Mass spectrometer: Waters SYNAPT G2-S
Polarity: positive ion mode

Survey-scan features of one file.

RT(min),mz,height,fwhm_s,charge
6.76,241.998,3.8e3,17,-
6.76,621.330,3.6e3,26,-
6.76,204.034,3.5e3,17,-
6.76,149.060,3.5e3,13,-
6.76,315.112,3.4e3,13,-
6.76,264.054,3.0e3,17,-
6.76,226.024,2.8e3,13,-
6.76,131.049,2.7e3,13,-
6.76,547.353,2.1e3,17,-
6.76,667.312,1.8e3,12,-
6.76,248.077,1.7e3,13,-
6.76,525.372,1.2e3,50,-
6.76,341.182,1.0e3,21,-
6.76,523.355,9.5e2,63,-
6.76,836.242,7.4e2,21,-
6.82,155.082,6.6e3,17,-
6.82,256.096,5.1e3,16,-
6.82,335.109,3.9e3,17,-
6.82,126.024,3.0e3,21,-
6.82,595.345,3.0e3,21,-
6.82,230.096,2.4e3,24,-
6.82,282.051,2.4e3,29,-
6.82,201.049,1.2e3,21,-
6.82,306.307,8.2e2,100,-
6.82,215.139,7.7e2,38,-
6.82,564.359,5.8e2,24,-
6.90,132.081,6.0e3,12,-
6.90,143.073,5.8e3,12,-
6.90,142.065,4.9e3,16,-
6.90,265.035,4.3e3,12,-
6.90,210.123,3.1e3,16,-
6.90,115.054,3.1e3,12,-
6.90,117.057,3.0e3,16,-
6.90,130.065,2.8e3,17,-
6.90,406.161,2.5e3,29,-
6.90,249.062,2.4e3,21,-
6.90,456.331,1.6e3,16,-
6.90,687.201,1.3e3,123,-
6.90,283.124,9.5e2,46,-
6.96,685.192,1.7e3,16,-
